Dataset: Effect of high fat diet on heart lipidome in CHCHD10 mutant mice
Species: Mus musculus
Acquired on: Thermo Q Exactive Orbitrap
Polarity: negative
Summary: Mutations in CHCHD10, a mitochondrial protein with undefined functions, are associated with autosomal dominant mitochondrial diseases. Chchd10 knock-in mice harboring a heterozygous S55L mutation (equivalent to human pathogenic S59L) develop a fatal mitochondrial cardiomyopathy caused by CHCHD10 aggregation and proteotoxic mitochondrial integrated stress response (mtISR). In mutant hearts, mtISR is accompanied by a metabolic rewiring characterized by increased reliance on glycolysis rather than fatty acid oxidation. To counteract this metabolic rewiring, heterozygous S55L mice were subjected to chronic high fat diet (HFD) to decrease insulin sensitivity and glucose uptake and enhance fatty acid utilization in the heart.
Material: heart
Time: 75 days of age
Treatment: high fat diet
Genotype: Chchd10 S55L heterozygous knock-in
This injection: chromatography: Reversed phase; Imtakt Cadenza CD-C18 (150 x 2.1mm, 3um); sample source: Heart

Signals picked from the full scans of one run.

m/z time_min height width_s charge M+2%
1207.7680 17.56 9.7e6 9 1 27
836.5809 17.56 8.6e6 9 1 14
840.5760 17.56 5.3e6 9 1 15
816.5771 17.56 8.5e5 10 - -
776.5503 17.56 7.5e5 9 1 -
782.4952 17.57 1.5e6 9 1 13
899.5655 17.59 1.4e6 10 1 15
714.5080 17.61 6.7e7 10 1 11
1430.0225 17.61 9.2e5 7 1 35
1462.0271 17.63 3.0e6 8 1 46
746.5131 17.67 2.4e8 11 1 13
1494.0320 17.67 6.4e6 8 1 53
814.5007 17.67 3.5e6 14 1 13
1456.0374 17.67 7.3e5 10 1 42
836.5445 17.69 3.5e7 14 1 16
776.5218 17.69 4.8e6 11 1 16
1488.0423 17.69 4.8e6 9 1 47
580.4947 17.69 1.1e6 9 1 -
1483.0564 17.69 7.3e5 9 1 -
1584.0636 17.69 7.2e5 9 1 59
747.4604 17.69 6.0e5 10 - -
740.5241 17.73 7.9e7 11 1 12
812.5448 17.75 1.0e7 13 1 12
1520.0476 17.75 3.3e6 9 1 52
1514.0566 17.75 2.0e6 8 1 40
808.5112 17.75 1.3e6 13 - -
1482.0510 17.75 9.4e5 8 - -
772.5285 17.77 1.1e8 10 1 15
1233.7834 17.77 1.1e6 9 1 26
809.5112 17.77 1.1e6 14 - -
1546.0616 17.78 1.3e6 7 1 64
812.5814 17.80 7.0e6 10 1 17
840.5162 17.80 2.2e6 10 1 15
786.5654 17.84 5.3e6 9 1 -
816.5764 17.86 1.1e7 10 1 18
838.5965 17.86 6.8e6 10 1 15
854.5919 17.88 2.0e7 10 1 16
913.5810 17.88 2.0e7 11 1 16
761.5338 17.88 3.5e6 9 1 10
1580.1045 17.88 9.5e5 8 1 -
